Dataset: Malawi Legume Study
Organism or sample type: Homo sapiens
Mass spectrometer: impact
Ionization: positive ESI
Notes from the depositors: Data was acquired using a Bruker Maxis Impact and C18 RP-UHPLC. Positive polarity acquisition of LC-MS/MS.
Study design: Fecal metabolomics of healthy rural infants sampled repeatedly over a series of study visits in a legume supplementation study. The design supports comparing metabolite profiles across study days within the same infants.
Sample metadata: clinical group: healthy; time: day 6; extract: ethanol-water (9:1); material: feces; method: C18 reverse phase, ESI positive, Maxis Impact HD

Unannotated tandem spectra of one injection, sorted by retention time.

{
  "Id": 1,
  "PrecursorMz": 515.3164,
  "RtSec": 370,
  "m_z": [86.0287,86.1001,104.1062,127.0401,140.0683,184.0715,297.0863,297.1163,313.2718,340.2952,410.1404,414.3157,420.8994,432.6568,438.1911,459.1454,459.2487,459.3326,460.2439,478.2668,488.2470,515.3199],
  "RelativeIntensity": [6,6,34,7,17,7,11,6,11,7,7,7,6,7,6,8,100,12,10,8,6,47]
}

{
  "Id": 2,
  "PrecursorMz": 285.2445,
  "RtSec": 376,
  "m_z": [81.0682,83.0834,109.0967,121.1006,125.1334,135.1094,145.0368,150.1397,152.1579,165.1624,211.1921,213.2075,219.1191,229.1993,230.2123,231.1578,247.2404,248.2389,256.1360,277.1514,279.8949,285.2403],
  "RelativeIntensity": [9,7,6,6,8,6,7,8,6,6,13,6,14,7,7,8,12,8,10,13,7,100]
}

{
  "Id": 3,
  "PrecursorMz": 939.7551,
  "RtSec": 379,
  "m_z": [321.2108,339.2211,340.2253,345.2384,357.2321,358.2346,375.2422,376.2464,639.4885,640.4916,641.4947],
  "RelativeIntensity": [10,39,7,18,47,8,21,4,100,40,9]
}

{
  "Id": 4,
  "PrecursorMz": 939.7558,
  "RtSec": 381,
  "m_z": [321.2099,339.2215,340.2256,345.2383,357.2320,358.2352,375.2423,376.2449,639.4884,640.4924,641.4897],
  "RelativeIntensity": [7,42,9,18,47,8,21,5,100,40,10]
}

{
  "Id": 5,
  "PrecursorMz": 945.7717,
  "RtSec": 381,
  "m_z": [321.2125,339.2224,340.2249,343.2160,345.2384,346.2425,347.2428,357.2331,358.2368,375.2429,376.2447,639.4880,640.4908,641.4850,642.4804,643.4769,645.5047,646.5084],
  "RelativeIntensity": [5,20,7,4,100,25,3,24,10,14,4,27,27,18,7,7,22,10]
}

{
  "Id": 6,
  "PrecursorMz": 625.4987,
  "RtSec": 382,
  "m_z": [245.9378,247.9333,289.9422,323.2561,324.2605,325.2354,326.2403,331.9565,393.9710,413.9755,477.9897,540.0083,622.0294,623.0319],
  "RelativeIntensity": [5,4,3,28,6,21,3,3,4,3,3,7,100,29]
}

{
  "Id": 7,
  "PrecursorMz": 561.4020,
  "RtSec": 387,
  "m_z": [124.0738,154.9988,209.0437,230.1051,264.9866,271.0776,308.9839,339.2203,388.2377,429.2180,463.2281,477.3150,478.3060,487.2905,493.3264,518.2548,532.9936,542.2304,542.4663,544.5612,559.5330,561.3966],
  "RelativeIntensity": [5,8,7,6,6,9,6,6,5,8,8,6,7,5,6,7,5,8,6,9,7,100]
}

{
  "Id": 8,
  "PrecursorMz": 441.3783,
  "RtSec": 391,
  "m_z": [95.0884,98.9857,125.0866,139.0757,161.1302,190.1202,215.1801,221.1915,267.0637,267.2909,269.2278,271.2424,285.3014,297.6959,299.2608,357.2346,367.1987,373.2300,423.3626,425.3632,439.2940,439.3561],
  "RelativeIntensity": [40,51,41,49,57,46,100,43,69,76,54,56,41,47,71,71,49,56,57,47,69,54]
}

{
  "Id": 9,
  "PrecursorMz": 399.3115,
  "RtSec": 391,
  "m_z": [85.0275,86.0341,133.0343,133.9667,180.9590,237.1329,246.9142,253.1281,266.2858,278.8441,297.1371,299.1690,307.9511,316.9406,343.2089,349.0568,367.0920,371.2466,373.2234,374.2438,377.0018,399.3065],
  "RelativeIntensity": [50,10,13,18,13,10,11,12,11,13,13,11,12,16,16,15,12,12,15,12,15,100]
}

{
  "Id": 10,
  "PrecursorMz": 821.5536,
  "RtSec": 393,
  "m_z": [112.9955,221.1604,225.0097,283.0171,336.1776,340.3232,351.2618,355.2550,376.9930,413.2213,413.2666,422.9965,428.1009,431.2765,432.2856,568.1977,664.4621,782.4964,800.1308,801.5808,818.6849,821.5498],
  "RelativeIntensity": [4,4,3,3,3,3,3,8,3,4,6,3,3,5,5,3,3,3,3,3,3,100]
}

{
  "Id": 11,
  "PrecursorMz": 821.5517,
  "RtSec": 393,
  "m_z": [160.0647,169.0281,184.0748,195.1430,197.0429,203.1499,217.0122,280.9834,283.0260,285.9502,356.2766,369.2887,398.2317,413.2691,431.2824,448.2133,503.7507,799.5032,809.6741,811.8456,818.5369,821.5479],
  "RelativeIntensity": [4,5,9,4,4,6,5,6,7,4,6,5,5,8,17,6,5,6,6,6,5,100]
}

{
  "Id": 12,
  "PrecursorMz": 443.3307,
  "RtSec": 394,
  "m_z": [80.9493,85.0305,90.9786,98.9676,110.1050,118.0727,141.0670,163.1492,165.0901,177.1312,178.0607,283.2286,286.0699,291.0216,315.2721,346.0992,359.2381,365.8072,393.0837,395.2528,428.2298,443.3329],
  "RelativeIntensity": [5,4,5,5,5,6,7,13,5,9,5,5,5,8,5,6,5,5,6,5,5,100]
}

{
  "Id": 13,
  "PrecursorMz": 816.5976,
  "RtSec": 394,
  "m_z": [86.0958,184.0378,184.0756,186.0785,245.1659,289.0298,327.2413,355.2568,356.2713,373.2761,431.1832,431.2805,454.0756,463.2109,486.1689,553.5462,689.2573,727.5234,727.5922,799.5739,800.6045,813.6816],
  "RelativeIntensity": [9,7,100,14,6,6,9,27,14,9,7,10,7,7,8,16,8,9,7,7,7,9]
}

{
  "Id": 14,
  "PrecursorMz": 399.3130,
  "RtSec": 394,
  "m_z": [86.0335,89.0587,101.0689,124.9995,167.9293,206.0072,211.2335,213.0422,235.1394,239.2337,264.2713,284.1744,318.1707,356.9949,357.9728,359.3311,367.0017,367.9986,378.0019,397.2998,397.3671,399.3110],
  "RelativeIntensity": [7,4,5,4,5,4,6,5,5,4,5,4,5,5,6,4,6,5,14,6,6,100]
}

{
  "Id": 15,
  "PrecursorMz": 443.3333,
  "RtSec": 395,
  "m_z": [131.0834,135.0004,136.1196,182.0816,217.0631,260.0388,295.1930,299.2673,300.2585,311.1729,314.9307,317.2013,339.2232,357.1929,368.1981,375.2409,379.9231,400.2821,420.9926,425.2700,438.9052,443.3343],
  "RelativeIntensity": [4,4,4,5,4,4,5,4,8,4,6,12,7,7,5,7,4,4,8,5,6,100]
}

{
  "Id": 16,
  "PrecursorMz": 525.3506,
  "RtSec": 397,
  "m_z": [81.0294,88.0411,106.0473,151.0136,173.0230,184.0752,221.1374,255.1703,313.2072,317.1916,341.3084,342.3108,393.2344,419.6922,421.2741,448.3600,487.3083,509.2838,509.4048,522.3509,523.3553,525.3524],
  "RelativeIntensity": [6,6,9,6,4,20,4,4,4,4,29,7,5,4,6,5,4,4,5,18,6,100]
}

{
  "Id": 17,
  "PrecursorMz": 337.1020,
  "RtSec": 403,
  "m_z": [81.0697,93.0685,108.0567,109.1004,126.0234,159.0047,173.1396,221.1887,229.0381,245.2256,252.9294,279.0656,321.2563,329.1627,335.2249,335.3444,337.1041],
  "RelativeIntensity": [3,3,2,3,2,2,4,2,2,2,4,2,2,2,2,2,100]
}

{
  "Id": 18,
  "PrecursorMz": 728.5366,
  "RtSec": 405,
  "m_z": [337.2048,374.2589,374.7606,377.2672,378.2694,551.3974,551.9008],
  "RelativeIntensity": [6,25,12,100,14,10,9]
}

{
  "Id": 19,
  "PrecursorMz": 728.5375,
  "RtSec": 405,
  "m_z": [337.2076,374.2590,374.7579,375.2631,377.2666,378.2707,551.3967,551.8985,552.3984],
  "RelativeIntensity": [6,20,11,3,100,15,11,8,3]
}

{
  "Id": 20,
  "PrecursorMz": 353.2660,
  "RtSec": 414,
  "m_z": [84.0490,84.0890,107.0877,113.0801,119.0841,131.0904,133.1022,158.9935,181.0478,276.9664,281.1636,286.1732,292.3042,309.9361,331.2617,331.3092,332.3144,351.0832,351.2137,351.2612,351.2967,353.2642],
  "RelativeIntensity": [10,7,7,7,10,16,8,8,8,7,10,7,7,7,9,17,8,8,8,15,15,100]
}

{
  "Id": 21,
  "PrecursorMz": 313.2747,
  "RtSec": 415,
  "m_z": [81.0728,85.1018,95.0830,109.0993,137.0599,141.1603,149.0619,151.0922,174.1911,223.2038,239.2364,243.0962,254.0452,254.9575,257.2501,275.2979,292.8590,292.9030,311.1411,311.2229,311.2503,313.2776],
  "RelativeIntensity": [22,7,9,11,9,7,6,6,9,7,7,7,8,8,6,10,6,6,7,14,8,100]
}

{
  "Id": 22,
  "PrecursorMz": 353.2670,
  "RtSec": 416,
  "m_z": [75.0264,77.0044,90.9754,93.0153,93.0356,112.0308,113.0309,131.0872,165.0336,191.1397,223.0528,223.0780,228.0425,231.1397,313.2014,332.2108,334.3158,350.7018,351.1880,351.2607,351.7649,353.2639],
  "RelativeIntensity": [3,2,2,2,2,3,2,3,2,2,6,5,2,2,2,3,2,2,3,5,4,100]
}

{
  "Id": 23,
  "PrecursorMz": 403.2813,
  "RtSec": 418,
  "m_z": [93.0696,107.9637,115.9656,128.0291,137.0428,149.0253,164.9555,183.1225,209.1234,226.0992,261.1120,271.1792,287.1690,313.2088,313.2564,325.1241,327.1593,351.1935,367.9955,378.9954,401.3328,403.2827],
  "RelativeIntensity": [7,6,6,8,6,6,5,7,8,7,7,9,5,8,11,6,5,11,7,7,5,100]
}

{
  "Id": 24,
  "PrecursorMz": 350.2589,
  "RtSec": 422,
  "m_z": [85.1006,112.0282,117.0861,121.0355,131.0020,149.0113,168.0279,175.0301,181.8290,223.0501,231.1421,239.2352,240.1498,240.2466,313.2077,313.2821,314.2734,315.2822,331.2154,331.2873,332.2115,350.2591],
  "RelativeIntensity": [4,10,3,4,5,5,3,4,3,11,13,14,4,9,10,20,7,4,25,8,5,100]
}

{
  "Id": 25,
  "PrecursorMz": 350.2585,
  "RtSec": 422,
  "m_z": [81.0706,95.0795,112.0282,131.0022,149.0132,223.0502,231.1433,233.1363,239.2363,240.2400,257.2512,295.2068,313.2031,313.2738,314.2087,314.2858,315.2797,331.1808,331.2182,331.2866,348.2333,350.2601],
  "RelativeIntensity": [4,3,16,8,11,5,7,3,21,4,4,4,3,22,3,9,4,6,22,10,3,100]
}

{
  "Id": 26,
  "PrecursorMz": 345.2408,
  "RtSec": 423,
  "m_z": [81.0741,85.1030,105.0310,146.0978,163.1222,181.0423,213.1777,239.2393,257.2485,274.1389,283.0329,313.2711,317.2014,331.2110,331.2530,331.2770,343.2328,345.2400],
  "RelativeIntensity": [6,5,6,3,4,6,5,12,4,5,4,28,4,4,6,4,4,100]
}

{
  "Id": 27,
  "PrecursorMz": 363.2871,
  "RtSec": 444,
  "m_z": [179.9911,183.0620,184.0714,205.0405,226.0434,226.9473,229.9661,264.2774,267.0882,279.1051,306.0755,321.2236,327.1268,345.2097,348.3503,355.2544,361.2730,361.3572,363.2866],
  "RelativeIntensity": [6,6,7,6,5,9,6,7,5,8,6,6,8,8,7,7,7,7,100]
}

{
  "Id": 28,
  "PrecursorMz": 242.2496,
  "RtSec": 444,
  "m_z": [159.8304,185.1189,188.1084,197.1371,227.0810,229.0452,242.2485],
  "RelativeIntensity": [10,11,8,11,9,9,100]
}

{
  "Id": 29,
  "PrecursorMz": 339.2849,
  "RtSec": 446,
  "m_z": [81.0717,99.0790,100.0802,111.1178,139.1136,143.1047,163.1448,179.1806,241.2097,263.2379,279.0150,301.2043,323.2967,331.2270,332.2221,336.1308,336.9540,337.0182,337.1041,337.2088,337.2706,339.2866],
  "RelativeIntensity": [6,5,10,10,5,6,13,5,5,13,7,5,6,7,6,5,5,6,100,7,7,34]
}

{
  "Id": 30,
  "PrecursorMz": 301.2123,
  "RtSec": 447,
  "m_z": [82.0716,83.0857,86.1129,90.0629,94.9704,101.0578,103.0745,144.1478,152.1530,205.1916,222.2318,239.2402,240.2465,257.2495,258.2528,259.2534,275.2531,276.2468,276.2661,277.2663,299.3191,301.2113],
  "RelativeIntensity": [1,2,1,2,1,1,2,1,1,2,1,1,9,3,22,3,2,2,3,1,1,100]
}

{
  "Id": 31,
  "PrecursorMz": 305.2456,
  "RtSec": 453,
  "m_z": [107.0851,149.0925,166.0961,225.1382,233.1135,251.1299,253.1494,271.2382,289.2076,305.2476],
  "RelativeIntensity": [5,7,7,5,6,6,9,7,7,100]
}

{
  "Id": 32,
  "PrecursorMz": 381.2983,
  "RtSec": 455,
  "m_z": [80.9463,121.1030,153.0988,155.0376,172.1543,189.0039,191.0043,199.0101,203.0187,259.0788,268.2732,271.2070,337.1667,338.3449,339.1797,341.1855,357.1955,359.2009,379.2196,379.2912,379.3524,381.2977],
  "RelativeIntensity": [3,5,3,3,3,7,9,4,5,4,4,3,4,6,9,4,17,5,3,12,4,100]
}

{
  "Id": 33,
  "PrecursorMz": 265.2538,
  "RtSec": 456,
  "m_z": [81.0672,83.0749,84.0840,93.0708,94.0728,95.0842,97.0983,105.0361,113.0959,121.1029,125.1337,136.0474,137.1162,149.1310,163.1537,169.1135,179.1846,195.1787,205.1958,246.2071,247.2391,265.2549],
  "RelativeIntensity": [6,4,6,9,4,7,4,4,4,8,5,4,5,8,9,5,5,4,6,4,17,100]
}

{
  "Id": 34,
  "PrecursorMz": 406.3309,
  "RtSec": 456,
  "m_z": [84.0783,107.9697,159.1192,172.9507,237.0647,313.9481,321.1281,323.3655,337.1059,339.0975,339.1571,339.2223,340.2213,351.2393,354.7964,357.2100,360.3239,361.3281,362.3035,365.1754,373.2068,406.3291],
  "RelativeIntensity": [3,5,4,3,3,3,3,3,3,3,4,9,5,3,3,3,22,5,5,8,4,100]
}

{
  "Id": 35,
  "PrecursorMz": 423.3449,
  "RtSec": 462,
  "m_z": [86.0951,151.0671,166.1228,178.0991,182.8433,187.1481,267.0910,288.9268,296.2948,321.1253,353.2551,361.1952,365.3076,387.1781,408.4065,413.8394,421.2783,421.4038,423.3415],
  "RelativeIntensity": [9,7,9,6,9,6,7,6,8,4,10,6,4,6,7,5,11,4,100]
}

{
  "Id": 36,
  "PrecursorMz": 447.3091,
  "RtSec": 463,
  "m_z": [82.9464,155.0210,155.0557,158.9602,159.1089,184.8967,206.0123,345.8872,362.0977,399.6686,401.2533,404.1260,404.1723,430.2315,445.1346,445.2433,445.4078,447.3067],
  "RelativeIntensity": [5,6,6,6,5,6,5,7,6,5,6,4,4,6,5,16,5,100]
}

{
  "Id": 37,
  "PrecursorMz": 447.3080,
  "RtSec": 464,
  "m_z": [80.9495,95.0837,128.9535,131.9542,153.9338,212.7897,227.0962,229.0954,299.2511,335.2637,337.2767,381.1968,382.6893,385.2602,389.1600,431.4336,432.4450,443.4616,445.2237,445.2770,447.3129],
  "RelativeIntensity": [8,7,7,11,6,9,10,6,10,9,9,8,8,10,6,6,10,7,13,8,100]
}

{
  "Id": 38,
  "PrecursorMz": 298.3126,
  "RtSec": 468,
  "m_z": [83.0847,85.1029,88.0720,102.0963,126.1011,184.8916,195.1212,200.1011,216.9164,256.2653,257.2729,275.2590,298.3110],
  "RelativeIntensity": [6,8,5,11,5,6,6,5,6,10,4,4,100]
}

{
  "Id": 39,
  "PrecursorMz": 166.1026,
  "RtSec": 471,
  "m_z": [80.9465,82.0697,83.0605,123.0771,124.0882,145.9659,151.0134,154.0760],
  "RelativeIntensity": [5,10,9,6,100,10,10,10]
}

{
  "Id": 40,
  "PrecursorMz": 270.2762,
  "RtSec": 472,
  "m_z": [135.0005,139.0832,144.9160,149.0572,213.1297,226.0089,230.1374,232.2858,233.0771,245.1818,270.2791],
  "RelativeIntensity": [5,8,4,6,5,5,6,5,5,5,100]
}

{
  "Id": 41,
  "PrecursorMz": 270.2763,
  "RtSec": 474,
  "m_z": [83.0805,84.0976,109.1010,201.1104,230.1366,255.1998,270.2795],
  "RelativeIntensity": [6,11,8,6,7,8,100]
}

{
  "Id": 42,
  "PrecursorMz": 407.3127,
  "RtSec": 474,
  "m_z": [86.0963,134.9989,184.0729,185.8833,195.8299,200.9549,210.8885,243.8458,256.0435,264.2660,265.2675,300.8053,322.0049,342.7829,346.3427,373.2267,384.9914,387.3278,405.2945,405.3482,407.3105],
  "RelativeIntensity": [9,7,8,6,7,9,8,7,7,12,8,5,9,9,8,6,5,7,11,6,100]
}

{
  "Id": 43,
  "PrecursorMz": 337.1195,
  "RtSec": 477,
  "m_z": [111.1156,125.1322,133.0653,156.1445,163.1149,200.9359,202.8685,279.8201,291.8836,319.1435],
  "RelativeIntensity": [79,79,76,100,73,52,76,61,48,61]
}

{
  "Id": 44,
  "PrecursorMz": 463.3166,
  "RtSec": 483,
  "m_z": [80.9483,132.9922,154.9910,155.0110,163.1050,174.9919,185.0562,193.0837,239.1528,265.2438,269.1080,294.3282,331.0913,345.7686,359.2017,397.2322,406.9796,419.2836,460.4308,461.0946,461.4005,463.3211],
  "RelativeIntensity": [3,4,3,4,4,4,5,5,4,3,4,4,3,4,5,6,3,3,3,4,5,100]
}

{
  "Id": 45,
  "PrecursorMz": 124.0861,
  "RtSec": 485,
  "m_z": [83.0528,84.0558,124.0869],
  "RelativeIntensity": [1,2,100]
}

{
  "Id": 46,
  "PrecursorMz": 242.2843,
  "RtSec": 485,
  "m_z": [85.1005,195.9837,225.0968,242.2815],
  "RelativeIntensity": [12,4,5,100]
}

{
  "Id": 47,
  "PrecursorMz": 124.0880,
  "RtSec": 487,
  "m_z": [81.0717,83.0630,84.0438,84.0560,124.0864],
  "RelativeIntensity": [3,2,2,2,100]
}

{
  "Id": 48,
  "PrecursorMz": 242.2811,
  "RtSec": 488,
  "m_z": [127.0776,157.0867,203.0936,226.1041],
  "RelativeIntensity": [100,89,53,58]
}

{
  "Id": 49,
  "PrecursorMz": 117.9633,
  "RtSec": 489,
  "m_z": [76.9310,94.9425,117.9602],
  "RelativeIntensity": [100,77,73]
}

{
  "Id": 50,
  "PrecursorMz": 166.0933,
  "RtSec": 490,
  "m_z": [124.0428,124.0886,125.0798,166.0962],
  "RelativeIntensity": [9,100,6,60]
}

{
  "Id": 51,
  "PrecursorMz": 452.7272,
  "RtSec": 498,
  "m_z": [82.9441,85.1002,100.1172,126.0294,166.1223,168.1439,184.1304,184.8906,185.1358,201.0433,223.7950,229.0633,270.3150,284.8167,286.9957,408.4168,409.4639,432.4288,435.2867,436.4158,437.4305,438.4303],
  "RelativeIntensity": [9,7,7,8,10,7,49,16,7,7,9,7,44,13,10,13,8,8,7,100,9,8]
}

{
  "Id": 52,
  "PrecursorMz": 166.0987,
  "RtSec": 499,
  "m_z": [84.0424,123.0881,124.0648,124.0848,125.0728,148.0855,166.0961],
  "RelativeIntensity": [4,4,7,56,13,4,100]
}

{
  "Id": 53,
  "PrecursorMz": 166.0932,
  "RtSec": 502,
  "m_z": [107.0555,121.9750,124.0870,125.0726,125.0932,136.0782,149.0227,151.0192,166.0955],
  "RelativeIntensity": [7,5,61,6,8,5,11,6,100]
}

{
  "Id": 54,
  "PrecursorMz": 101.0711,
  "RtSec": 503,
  "m_z": [94.9474,98.0025,101.0726],
  "RelativeIntensity": [10,8,100]
}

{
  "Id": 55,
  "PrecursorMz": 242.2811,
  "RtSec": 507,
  "m_z": [81.0682,85.0991,90.9768,142.1533,179.9847,184.8876,226.1729,242.2828],
  "RelativeIntensity": [4,9,4,6,5,11,6,100]
}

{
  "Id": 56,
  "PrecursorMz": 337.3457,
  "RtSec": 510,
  "m_z": [125.1332,139.1110,184.8860,195.1737,210.8806,267.2449,303.2773,323.1651,327.3342,335.1334,335.2182,337.3484],
  "RelativeIntensity": [30,26,25,22,18,23,34,23,22,28,46,100]
}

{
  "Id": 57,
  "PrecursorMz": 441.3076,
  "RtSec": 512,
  "m_z": [81.0690,87.0471,97.1012,123.0370,146.9117,153.0912,161.0160,162.9035,184.8891,219.0954,284.8142,285.8031,299.2494,300.2640,308.8434,324.8055,339.1661,353.2612,364.3672,382.3095,389.1707,422.4095],
  "RelativeIntensity": [61,55,41,53,45,78,47,100,41,37,84,63,41,57,51,59,59,51,49,45,43,65]
}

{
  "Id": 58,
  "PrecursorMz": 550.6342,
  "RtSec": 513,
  "m_z": [186.1239,190.9030,211.0527,231.1433,259.1339,261.1753,280.2597,281.3018,282.2794,283.2751,297.1325,298.3461,299.3521,339.0218,384.7468,385.7447,397.0088,487.1708,507.0638,522.7274,523.1860,550.6304],
  "RelativeIntensity": [3,3,2,3,3,2,3,2,2,2,2,19,6,2,2,2,2,2,3,2,4,100]
}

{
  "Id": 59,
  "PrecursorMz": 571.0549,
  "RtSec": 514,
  "m_z": [87.0459,115.0750,131.0757,140.0691,186.1250,198.1220,226.9496,249.1778,300.2941,313.3444,331.7361,338.3459,342.7775,402.7990,417.3062,424.7290,520.3212,551.3799,568.5721,569.3629,569.4373,571.0583],
  "RelativeIntensity": [15,18,15,18,36,21,15,15,20,15,18,15,27,16,15,15,16,18,49,20,18,100]
}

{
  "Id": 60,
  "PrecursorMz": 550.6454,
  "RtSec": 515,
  "m_z": [80.9448,99.0822,117.0899,133.1016,143.1122,146.1133,147.0078,158.9668,168.0464,181.9899,184.8935,250.9849,251.0986,264.9779,282.2752,296.3329,298.3499,299.3523,363.1426,536.0569,548.0505,548.4040],
  "RelativeIntensity": [23,19,79,19,28,26,20,22,20,21,25,39,21,21,31,37,100,32,19,32,22,24]
}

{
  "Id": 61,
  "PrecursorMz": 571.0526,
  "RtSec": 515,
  "m_z": [87.0463,117.0765,166.1042,181.9198,185.8891,200.1536,255.1595,262.1118,264.2647,295.2280,302.8351,313.2366,346.7876,389.2609,446.2016,502.9937,513.2407,536.1176,554.3940,568.5587,569.3068,571.0577],
  "RelativeIntensity": [11,18,9,9,9,10,10,12,11,11,10,10,18,11,11,12,20,11,10,27,16,100]
}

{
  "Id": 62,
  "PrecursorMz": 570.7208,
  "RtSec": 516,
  "m_z": [80.9476,137.1338,168.0437,185.1192,201.0036,215.1501,255.2349,275.3168,280.2612,286.2812,300.2693,300.2930,303.2038,305.1367,312.3398,353.8184,438.2202,505.3307,568.5849,568.7188,569.0197,570.7159],
  "RelativeIntensity": [7,5,7,4,4,5,5,4,4,5,5,7,7,4,5,6,5,7,5,6,4,100]
}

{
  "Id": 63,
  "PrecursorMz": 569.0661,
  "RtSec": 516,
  "m_z": [80.9517,90.9759,117.0908,161.1301,186.8944,190.0950,198.1187,212.0385,215.1423,226.9533,255.1494,267.1703,282.2876,284.8091,290.1756,309.3079,346.7600,357.8761,399.2586,447.2914,504.6740,548.3652],
  "RelativeIntensity": [52,38,71,51,59,44,41,43,43,82,46,100,72,46,39,39,39,38,39,67,41,41]
}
